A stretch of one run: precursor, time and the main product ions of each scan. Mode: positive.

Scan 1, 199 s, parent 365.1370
129.081 (4), 137.098 (5), 149.084 (5), 149.103 (3), 166.079 (4), 167.122 (3), 168.089 (5), 180.087 (4), 191.124 (3), 195.092 (4), 196.112 (4), 215.018 (3), 229.078 (3), 254.053 (3), 285.185 (4), 289.150 (3), 292.050 (3), 306.208 (7), 310.222 (4), 313.177 (4), 329.189 (6), 330.162 (3), 346.222 (3), 348.174 (4), 349.192 (4), 363.142 (6), 363.211 (6), 365.133 (100)

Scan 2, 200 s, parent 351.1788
109.023 (53), 158.122 (60), 159.069 (50), 167.069 (100), 173.129 (49), 181.046 (41), 181.063 (50), 197.018 (51), 232.020 (48), 236.095 (41), 238.101 (48), 239.047 (36), 243.048 (41), 250.140 (41), 259.081 (49), 269.185 (62), 287.169 (52), 291.127 (33), 315.017 (49), 317.105 (64), 321.100 (50), 323.159 (33), 333.224 (68), 334.160 (52), 335.191 (66), 349.151 (85), 349.190 (99), 349.234 (32)

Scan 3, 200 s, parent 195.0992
97.066 (10), 108.077 (10), 135.036 (7), 173.004 (6), 177.108 (6), 195.099 (100)

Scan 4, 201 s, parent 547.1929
119.084 (9), 125.061 (9), 133.073 (7), 167.074 (7), 197.151 (7), 207.107 (6), 219.050 (7), 223.105 (7), 227.129 (6), 233.022 (6), 233.064 (12), 234.080 (8), 244.071 (7), 247.054 (9), 261.111 (6), 267.131 (8), 269.027 (7), 283.162 (6), 302.190 (6), 337.103 (100), 338.014 (7), 338.113 (21), 339.116 (7), 340.039 (6), 340.114 (8), 358.256 (7), 367.136 (7), 545.237 (6)

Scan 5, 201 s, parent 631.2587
95.092 (10), 140.067 (11), 180.984 (8), 181.042 (100), 195.093 (9), 197.120 (8), 208.131 (9), 211.131 (8), 253.142 (33), 254.071 (9), 259.159 (10), 274.082 (9), 289.141 (12), 289.168 (21), 291.102 (12), 301.064 (7), 325.047 (12), 329.236 (8), 333.127 (8), 339.044 (9), 343.105 (41), 344.096 (8), 347.000 (8), 365.138 (16), 367.174 (11), 373.122 (10), 489.140 (8), 629.292 (10)

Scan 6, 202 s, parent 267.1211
84.093 (100), 106.035 (73), 123.082 (71), 127.969 (29), 144.953 (97), 173.091 (63), 189.108 (16), 192.816 (25), 193.078 (59), 203.069 (77), 213.132 (62), 215.008 (62), 225.059 (63), 231.138 (64), 243.018 (49), 245.051 (67), 248.172 (45), 249.134 (78), 249.186 (55), 250.147 (63), 251.162 (53)

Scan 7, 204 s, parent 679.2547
167.069 (6), 302.090 (5), 303.131 (8), 309.165 (6), 321.087 (5), 335.182 (8), 336.203 (6), 336.969 (6), 337.100 (59), 338.055 (4), 338.107 (14), 351.166 (5), 365.002 (5), 365.067 (8), 365.136 (100), 365.194 (5), 366.110 (8), 366.135 (14), 367.150 (10), 367.199 (4), 367.230 (6), 399.058 (4), 459.126 (4), 466.248 (4), 473.170 (4), 597.915 (5), 639.977 (7), 677.285 (7)

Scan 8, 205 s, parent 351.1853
151.078 (11), 165.060 (10), 182.057 (17), 195.101 (10), 206.096 (14), 210.111 (12), 211.149 (13), 227.148 (19), 235.088 (37), 235.124 (13), 246.160 (17), 251.100 (11), 253.067 (10), 257.039 (11), 279.140 (11), 293.046 (13), 293.138 (18), 296.057 (11), 299.178 (11), 323.163 (13), 332.233 (18), 333.172 (11), 333.232 (14), 334.211 (10), 335.138 (19), 349.167 (44), 349.211 (15), 351.180 (100)

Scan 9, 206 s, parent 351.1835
95.053 (29), 105.042 (19), 111.087 (20), 125.026 (18), 148.118 (19), 149.060 (18), 160.077 (28), 171.068 (27), 171.106 (24), 195.086 (22), 210.135 (18), 235.095 (100), 239.125 (19), 249.153 (26), 267.133 (24), 270.127 (19), 276.188 (23), 288.188 (21), 295.178 (19), 316.067 (22), 331.211 (19), 332.213 (20), 333.169 (19), 335.128 (22), 339.103 (23), 347.154 (20), 349.154 (33), 349.214 (36)

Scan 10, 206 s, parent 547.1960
95.080 (5), 151.095 (8), 173.093 (6), 173.131 (11), 181.040 (12), 182.065 (6), 185.080 (6), 188.073 (5), 207.062 (6), 233.030 (5), 233.071 (11), 233.085 (9), 284.151 (7), 295.207 (6), 304.113 (7), 305.176 (5), 308.174 (5), 319.154 (5), 335.135 (5), 337.008 (10), 337.094 (100), 338.061 (10), 338.108 (20), 339.159 (5), 365.135 (7), 383.028 (8), 427.204 (6), 545.248 (8)

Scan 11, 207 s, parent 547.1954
115.961 (6), 221.053 (8), 233.073 (18), 335.159 (6), 335.184 (6), 336.123 (4), 336.914 (4), 337.105 (100), 338.107 (29), 343.106 (6), 355.158 (5), 359.942 (4), 373.205 (5), 374.230 (4), 526.980 (5), 529.285 (4), 545.242 (5)

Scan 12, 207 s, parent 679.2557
95.089 (6), 143.099 (6), 164.078 (4), 193.080 (4), 205.044 (5), 211.094 (5), 305.153 (8), 321.932 (6), 323.184 (4), 335.107 (6), 337.104 (60), 338.116 (25), 351.150 (7), 351.221 (4), 363.155 (8), 364.219 (6), 365.023 (6), 365.047 (7), 365.130 (100), 365.193 (12), 365.997 (5), 366.075 (4), 366.113 (13), 366.143 (16), 367.164 (9), 368.210 (5), 423.009 (5), 451.045 (4)

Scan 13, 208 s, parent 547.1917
123.058 (9), 161.085 (6), 181.055 (8), 195.091 (6), 197.055 (6), 205.126 (6), 232.132 (9), 233.052 (11), 233.089 (15), 249.105 (8), 266.145 (8), 267.142 (8), 276.195 (7), 307.152 (8), 311.138 (7), 335.205 (7), 337.066 (33), 337.107 (100), 338.073 (15), 338.107 (41), 339.016 (6), 339.112 (8), 341.070 (7), 365.121 (8), 407.059 (8), 485.273 (6), 498.452 (6), 531.195 (6)

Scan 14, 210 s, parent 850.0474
117.074 (8), 169.094 (6), 205.071 (7), 236.938 (7), 257.159 (7), 268.085 (6), 275.939 (6), 279.937 (6), 281.165 (6), 295.132 (6), 297.944 (13), 431.954 (8), 453.795 (7), 462.145 (7), 471.944 (9), 487.107 (7), 563.981 (7), 574.020 (6), 583.975 (8), 641.077 (6), 694.006 (8), 730.435 (7), 807.825 (6), 807.955 (56), 808.008 (100), 808.955 (10), 809.005 (11), 831.284 (7)

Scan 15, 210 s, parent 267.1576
151.083 (10), 193.200 (9), 196.133 (12), 205.080 (6), 222.204 (8), 249.132 (18), 249.182 (12), 251.216 (15), 267.155 (100)

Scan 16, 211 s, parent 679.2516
95.924 (5), 181.049 (12), 279.867 (4), 313.084 (5), 314.094 (5), 323.045 (4), 324.191 (8), 331.222 (6), 337.103 (45), 338.107 (11), 339.282 (5), 349.197 (5), 352.995 (4), 355.188 (5), 365.132 (100), 365.198 (5), 366.135 (24), 367.181 (7), 367.226 (5), 381.199 (7), 403.149 (5), 477.168 (5), 485.072 (5), 597.946 (7), 640.002 (6), 647.139 (5), 659.346 (5), 677.415 (5)

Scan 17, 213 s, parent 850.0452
227.928 (9), 228.909 (7), 236.954 (10), 246.999 (6), 265.053 (7), 268.090 (6), 272.116 (6), 272.903 (6), 299.935 (8), 319.929 (6), 329.936 (8), 346.234 (7), 349.219 (6), 385.170 (6), 423.932 (6), 459.938 (7), 461.211 (8), 543.945 (13), 544.971 (7), 563.952 (12), 675.966 (11), 676.959 (16), 693.976 (8), 807.823 (7), 807.997 (100), 808.878 (7), 808.986 (22), 850.052 (46)

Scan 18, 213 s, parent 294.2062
119.089 (68), 127.077 (65), 150.044 (68), 165.123 (70), 165.154 (79), 179.004 (82), 184.135 (59), 185.123 (45), 193.090 (20), 195.102 (40), 197.128 (100), 199.153 (45), 209.082 (78), 221.110 (52), 234.193 (78), 235.131 (68), 239.142 (62), 241.193 (79), 251.167 (60), 261.216 (63), 262.102 (65), 262.134 (51), 266.104 (79), 273.038 (41), 275.161 (55), 276.226 (37), 277.158 (51), 277.234 (59)

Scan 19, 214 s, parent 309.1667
119.086 (18), 121.091 (14), 165.102 (15), 165.128 (14), 168.962 (13), 177.089 (16), 177.132 (18), 181.042 (12), 187.112 (24), 191.151 (16), 192.068 (16), 193.077 (12), 196.983 (11), 207.135 (18), 218.850 (15), 231.099 (12), 247.078 (18), 247.246 (18), 251.143 (13), 270.114 (13), 271.160 (13), 275.197 (29), 289.191 (17), 292.202 (21), 292.244 (12), 295.154 (16), 307.108 (26), 309.165 (100)

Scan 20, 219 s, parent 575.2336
153.051 (14), 233.079 (25), 261.109 (56), 262.107 (16), 263.094 (18), 285.130 (13), 287.183 (17), 306.198 (18), 323.113 (13), 337.044 (23), 337.105 (76), 338.096 (25), 342.238 (22), 349.141 (18), 365.101 (16), 365.138 (100), 365.209 (15), 366.148 (32), 367.162 (18), 371.143 (14), 421.109 (13), 465.152 (17), 502.281 (20), 522.278 (16), 524.332 (15), 537.345 (18), 543.285 (21), 573.239 (22)

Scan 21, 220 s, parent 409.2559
121.096 (21), 169.130 (16), 187.151 (16), 209.119 (19), 213.111 (20), 217.075 (22), 219.140 (36), 229.122 (15), 231.136 (20), 235.080 (14), 237.140 (38), 245.128 (16), 249.103 (18), 261.167 (15), 263.120 (14), 272.065 (13), 294.996 (13), 301.105 (20), 303.183 (15), 303.208 (16), 311.149 (13), 315.209 (19), 338.072 (18), 343.022 (18), 352.249 (14), 407.018 (17), 407.206 (100), 409.260 (76)

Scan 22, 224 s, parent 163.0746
105.040 (14), 106.033 (19), 163.078 (100)

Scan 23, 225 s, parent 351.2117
93.076 (4), 106.028 (4), 143.106 (6), 151.033 (5), 162.069 (6), 169.084 (5), 169.117 (7), 179.104 (5), 181.084 (6), 183.095 (5), 195.088 (4), 203.096 (7), 207.133 (10), 209.071 (5), 212.986 (7), 218.041 (6), 229.075 (5), 229.125 (6), 263.157 (4), 267.173 (5), 267.201 (5), 331.208 (8), 333.146 (5), 333.172 (4), 349.113 (4), 349.151 (8), 349.212 (13), 351.212 (100)

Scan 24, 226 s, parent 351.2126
93.067 (10), 95.046 (4), 106.071 (4), 107.090 (5), 132.099 (5), 133.107 (5), 143.071 (5), 151.091 (7), 153.063 (6), 171.105 (6), 173.126 (5), 174.137 (4), 203.107 (5), 205.155 (3), 211.128 (3), 243.210 (3), 249.116 (4), 254.188 (4), 277.125 (3), 287.105 (4), 289.058 (4), 297.002 (4), 303.194 (5), 313.079 (4), 313.215 (3), 333.214 (4), 349.192 (14), 351.209 (100)

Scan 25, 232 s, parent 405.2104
92.057 (34), 139.064 (27), 163.076 (60), 175.098 (33), 189.112 (24), 193.136 (25), 213.122 (55), 214.110 (52), 215.126 (25), 217.096 (30), 217.117 (26), 221.070 (24), 223.097 (26), 227.124 (42), 228.124 (33), 231.121 (41), 232.153 (28), 241.044 (28), 245.137 (45), 300.203 (24), 305.018 (32), 333.223 (25), 353.075 (30), 385.210 (24), 387.151 (44), 387.202 (100), 403.190 (34), 403.280 (24)

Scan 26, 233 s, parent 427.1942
90.872 (37), 97.099 (29), 107.090 (52), 116.075 (47), 137.101 (38), 139.076 (31), 171.094 (33), 175.117 (36), 177.109 (38), 188.116 (40), 197.060 (29), 206.107 (34), 209.080 (40), 211.153 (48), 235.120 (38), 245.131 (36), 257.172 (28), 273.101 (31), 294.204 (29), 366.196 (36), 371.224 (36), 375.229 (42), 380.211 (34), 393.163 (29), 405.183 (34), 409.221 (31), 411.061 (30), 425.217 (100)

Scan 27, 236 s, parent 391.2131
111.078 (9), 129.091 (8), 149.013 (10), 157.066 (8), 158.087 (8), 175.066 (12), 175.096 (13), 188.126 (9), 191.139 (9), 213.108 (13), 217.124 (9), 217.152 (10), 231.123 (25), 232.118 (9), 233.056 (8), 245.136 (17), 246.158 (8), 298.174 (9), 311.127 (8), 355.074 (9), 355.205 (12), 356.213 (10), 373.168 (15), 373.217 (100), 374.207 (21), 375.173 (8), 389.142 (14), 391.214 (42)

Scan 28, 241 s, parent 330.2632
106.034 (6), 109.108 (5), 124.113 (12), 137.094 (5), 149.030 (16), 149.060 (100), 162.086 (5), 168.108 (7), 168.129 (5), 170.108 (15), 171.111 (6), 173.124 (9), 184.144 (6), 188.101 (12), 188.128 (28), 189.107 (5), 190.125 (5), 191.100 (5), 202.114 (5), 207.083 (7), 214.141 (5), 217.161 (5), 255.035 (5), 257.197 (6), 278.190 (7), 295.228 (8), 296.210 (5), 312.249 (23)

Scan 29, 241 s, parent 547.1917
115.965 (6), 161.097 (7), 170.111 (6), 180.902 (6), 183.101 (5), 190.931 (5), 191.035 (8), 211.142 (4), 231.046 (5), 233.041 (6), 233.083 (11), 251.104 (4), 261.108 (8), 266.016 (5), 283.022 (5), 295.037 (5), 316.995 (4), 337.044 (17), 337.100 (100), 337.191 (7), 338.112 (9), 359.206 (6), 367.219 (5), 431.164 (5), 443.512 (5), 509.255 (5), 511.289 (5), 545.303 (5)

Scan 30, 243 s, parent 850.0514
93.073 (9), 115.079 (8), 133.069 (8), 155.964 (7), 183.115 (6), 227.118 (6), 234.071 (7), 293.104 (7), 322.932 (6), 345.932 (7), 349.190 (7), 359.945 (7), 371.207 (6), 425.224 (7), 441.192 (11), 506.160 (7), 561.314 (7), 563.957 (7), 603.149 (7), 637.331 (7), 675.964 (20), 695.887 (8), 792.277 (6), 807.781 (7), 807.923 (28), 808.003 (100), 809.014 (19), 850.063 (56)

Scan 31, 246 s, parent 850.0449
226.010 (6), 229.911 (5), 231.911 (5), 232.909 (6), 245.113 (6), 246.907 (6), 247.938 (7), 271.097 (5), 271.929 (5), 278.172 (6), 299.932 (5), 316.160 (6), 339.128 (5), 432.146 (5), 451.941 (9), 512.309 (5), 543.913 (5), 589.252 (5), 655.990 (5), 675.994 (8), 716.961 (5), 807.801 (6), 807.845 (7), 808.007 (100), 808.974 (17), 809.020 (13), 809.997 (8), 848.451 (5)

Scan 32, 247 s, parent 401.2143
110.108 (11), 125.094 (17), 126.095 (14), 158.143 (17), 159.102 (14), 171.107 (12), 175.097 (13), 176.102 (12), 177.043 (14), 180.083 (17), 185.063 (12), 189.081 (13), 189.115 (31), 209.110 (12), 213.045 (14), 213.109 (24), 221.179 (14), 227.066 (16), 227.132 (19), 245.141 (16), 275.190 (13), 298.116 (14), 339.205 (14), 381.228 (21), 384.252 (13), 399.197 (12), 399.302 (22), 401.214 (100)

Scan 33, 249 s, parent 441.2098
99.042 (59), 125.100 (67), 135.089 (70), 141.093 (57), 161.073 (88), 179.065 (55), 209.075 (81), 211.124 (100), 225.192 (65), 227.068 (73), 227.092 (73), 227.127 (61), 233.042 (75), 233.090 (55), 245.070 (70), 247.080 (62), 261.110 (56), 281.076 (55), 287.041 (69), 291.156 (55), 293.217 (83), 320.205 (61), 337.106 (63), 342.173 (82), 409.234 (65), 423.236 (59), 425.158 (56), 439.204 (75)

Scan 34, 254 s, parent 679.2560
133.069 (5), 135.085 (4), 228.140 (4), 245.134 (5), 314.288 (4), 337.109 (40), 338.098 (11), 340.115 (4), 342.151 (5), 349.160 (6), 351.216 (6), 353.131 (4), 362.159 (5), 364.983 (4), 365.137 (100), 365.203 (4), 366.132 (13), 369.179 (4), 417.142 (4), 429.941 (4), 439.201 (4), 451.286 (5), 565.655 (5), 639.998 (5), 677.342 (4)

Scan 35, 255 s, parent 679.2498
125.061 (6), 131.084 (6), 213.121 (4), 242.189 (5), 243.095 (9), 244.075 (6), 289.155 (5), 310.181 (5), 337.099 (63), 338.107 (7), 342.369 (4), 351.210 (10), 352.187 (5), 353.216 (7), 363.100 (7), 365.068 (13), 365.135 (100), 365.203 (7), 365.251 (5), 366.138 (24), 367.143 (12), 367.174 (9), 367.209 (5), 595.326 (4), 597.944 (7), 648.258 (5), 660.277 (5), 677.367 (7)

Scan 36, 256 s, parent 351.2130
83.083 (13), 99.087 (21), 107.084 (18), 114.144 (20), 116.936 (16), 120.083 (15), 135.081 (12), 175.154 (19), 187.111 (13), 203.120 (14), 209.051 (13), 224.135 (14), 227.106 (11), 231.138 (11), 241.178 (13), 258.199 (11), 265.143 (14), 272.146 (12), 277.208 (13), 291.171 (12), 309.113 (11), 331.158 (10), 334.167 (9), 335.232 (14), 349.160 (19), 349.200 (15), 349.278 (17), 351.209 (100)

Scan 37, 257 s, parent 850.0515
171.104 (8), 211.125 (10), 241.094 (9), 248.919 (8), 249.057 (11), 319.885 (10), 319.930 (17), 359.972 (8), 369.085 (11), 391.947 (9), 393.194 (11), 401.192 (9), 415.211 (13), 417.189 (14), 431.889 (10), 455.230 (18), 471.198 (20), 543.960 (13), 655.982 (9), 675.899 (9), 675.935 (13), 675.979 (9), 807.839 (13), 807.910 (11), 807.974 (100), 808.989 (25), 809.042 (23), 850.062 (41)

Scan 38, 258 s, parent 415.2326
93.077 (19), 97.105 (19), 101.064 (15), 125.102 (62), 151.097 (18), 171.103 (41), 181.122 (16), 183.090 (15), 189.116 (100), 195.090 (15), 201.148 (14), 205.128 (19), 207.119 (16), 225.108 (15), 227.129 (84), 236.128 (17), 245.113 (23), 245.138 (19), 259.093 (15), 271.125 (17), 289.174 (14), 302.237 (25), 303.242 (33), 378.240 (15), 380.251 (15), 397.217 (16), 398.234 (16), 413.165 (21)

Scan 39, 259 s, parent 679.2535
309.165 (5), 337.039 (12), 337.105 (52), 338.104 (10), 365.133 (100), 365.189 (10), 366.147 (30), 367.230 (7), 390.202 (4), 471.190 (5), 625.348 (4), 677.408 (5), 679.258 (5)

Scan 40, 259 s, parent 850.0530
159.069 (9), 165.092 (8), 167.070 (9), 205.045 (8), 227.924 (8), 237.149 (9), 245.929 (7), 248.129 (8), 263.236 (9), 295.112 (10), 297.914 (7), 346.261 (7), 409.319 (7), 431.959 (8), 447.313 (7), 475.295 (8), 493.164 (8), 543.948 (11), 655.986 (7), 675.979 (16), 693.986 (7), 701.309 (8), 807.817 (8), 807.885 (8), 808.000 (100), 808.974 (17), 809.013 (22), 850.050 (43)

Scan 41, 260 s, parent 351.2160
159.053 (42), 165.134 (47), 167.100 (73), 190.087 (34), 204.103 (38), 207.042 (55), 209.108 (51), 228.190 (26), 235.140 (64), 236.126 (48), 243.133 (45), 251.012 (60), 255.153 (61), 263.066 (51), 267.139 (57), 270.148 (57), 288.175 (60), 291.147 (48), 298.208 (67), 319.246 (34), 332.203 (51), 333.138 (44), 333.216 (29), 334.168 (29), 349.103 (45), 349.178 (100), 349.200 (97), 349.269 (40)

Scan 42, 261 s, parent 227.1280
105.026 (92), 107.087 (47), 125.072 (29), 125.096 (98), 149.030 (40), 149.052 (46), 151.080 (41), 165.157 (39), 167.063 (45), 171.087 (51), 189.108 (100), 191.130 (67), 209.151 (50), 210.162 (57), 211.091 (42), 211.109 (65), 212.073 (62), 215.027 (38)

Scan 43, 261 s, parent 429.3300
97.078 (64), 125.099 (95), 130.053 (65), 171.102 (70), 217.144 (54), 224.165 (52), 227.127 (89), 237.099 (49), 238.167 (61), 238.203 (84), 240.129 (57), 245.100 (69), 245.125 (80), 247.071 (55), 251.206 (52), 259.069 (57), 261.102 (54), 271.088 (52), 301.227 (74), 308.691 (58), 357.213 (99), 393.259 (79), 395.189 (58), 397.225 (81), 411.227 (51), 415.237 (100), 427.127 (62), 427.235 (97)

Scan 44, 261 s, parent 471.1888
121.062 (12), 137.100 (10), 162.100 (13), 183.103 (14), 195.069 (11), 207.143 (13), 227.053 (17), 227.121 (22), 233.082 (22), 235.093 (12), 245.124 (11), 245.146 (17), 259.070 (20), 261.113 (65), 262.113 (10), 263.086 (16), 284.169 (14), 301.076 (24), 318.138 (12), 319.076 (11), 319.108 (13), 413.265 (14), 435.282 (14), 453.253 (13), 453.293 (10), 455.238 (12), 456.218 (10), 471.192 (100)

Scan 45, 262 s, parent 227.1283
105.035 (24), 111.106 (8), 123.121 (19), 125.094 (21), 127.107 (24), 149.058 (100), 151.110 (19), 154.988 (29), 167.136 (18), 172.056 (17), 187.123 (17), 191.183 (16), 204.963 (24), 205.977 (34), 209.144 (48), 210.177 (7), 211.099 (38), 211.137 (15)

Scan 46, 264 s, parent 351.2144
109.097 (7), 117.074 (9), 149.098 (4), 151.074 (10), 177.113 (7), 189.094 (6), 190.999 (7), 191.145 (8), 195.139 (6), 211.042 (6), 233.068 (6), 241.162 (6), 249.069 (9), 251.181 (5), 259.077 (5), 287.118 (8), 296.119 (13), 306.183 (8), 317.183 (6), 317.213 (5), 318.119 (6), 333.231 (5), 333.293 (7), 333.316 (10), 334.264 (10), 335.276 (5), 349.199 (27), 351.210 (100)

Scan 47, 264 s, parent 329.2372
91.053 (26), 99.070 (20), 107.083 (21), 112.087 (20), 139.108 (29), 149.063 (31), 157.123 (35), 177.124 (20), 185.116 (24), 196.136 (18), 211.130 (77), 211.160 (26), 247.205 (22), 250.183 (17), 255.064 (21), 263.197 (17), 275.163 (26), 275.190 (40), 279.229 (19), 293.152 (36), 293.215 (92), 294.225 (30), 295.175 (19), 301.993 (21), 311.166 (23), 311.219 (100), 312.202 (17), 312.232 (38)

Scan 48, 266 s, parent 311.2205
95.092 (24), 99.046 (27), 107.079 (33), 109.104 (22), 125.089 (33), 139.074 (24), 149.132 (27), 155.114 (32), 169.090 (21), 171.131 (23), 185.089 (23), 189.113 (44), 189.170 (25), 193.114 (27), 202.109 (23), 205.162 (47), 209.121 (22), 212.120 (21), 275.200 (39), 277.179 (23), 291.111 (22), 291.237 (20), 293.217 (100), 294.190 (30), 294.212 (30), 295.176 (27), 295.196 (26), 309.159 (28)

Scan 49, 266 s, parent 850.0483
95.057 (8), 151.078 (7), 159.075 (8), 183.955 (7), 188.106 (7), 190.006 (6), 227.055 (8), 301.129 (8), 345.060 (6), 424.240 (8), 429.922 (8), 431.923 (6), 468.271 (7), 507.302 (9), 523.222 (10), 523.960 (9), 601.386 (8), 623.323 (6), 675.855 (8), 675.978 (15), 676.972 (6), 790.072 (8), 805.054 (7), 807.908 (19), 808.006 (100), 808.980 (24), 809.025 (14), 850.051 (36)

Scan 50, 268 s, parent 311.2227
83.052 (14), 109.095 (17), 111.046 (13), 111.078 (14), 112.048 (11), 115.042 (12), 125.106 (13), 139.100 (19), 165.126 (13), 167.118 (11), 173.124 (15), 183.098 (12), 189.109 (16), 192.162 (14), 241.196 (12), 247.127 (12), 265.169 (12), 274.239 (13), 275.186 (22), 276.208 (13), 277.214 (12), 279.233 (13), 291.134 (12), 291.188 (11), 293.207 (100), 294.178 (12), 294.221 (17), 295.189 (15)

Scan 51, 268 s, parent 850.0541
174.092 (7), 228.915 (5), 237.044 (7), 238.935 (7), 245.047 (6), 259.933 (7), 265.126 (6), 285.121 (5), 351.138 (7), 370.167 (6), 411.923 (6), 417.221 (6), 431.956 (6), 460.998 (5), 517.245 (5), 524.292 (5), 529.319 (6), 563.962 (7), 655.904 (5), 675.934 (7), 675.991 (10), 730.928 (6), 807.907 (16), 808.000 (100), 809.007 (16), 809.053 (6), 810.012 (8), 850.050 (41)

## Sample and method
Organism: Homo sapiens
Instrument: maXis
Sample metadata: treatment: decomposition of donor body outdoors; material: skin swab; method: reverse phase C18, positive ESI, maXis II; clinical group: deceased; extract: 80% methanol
Data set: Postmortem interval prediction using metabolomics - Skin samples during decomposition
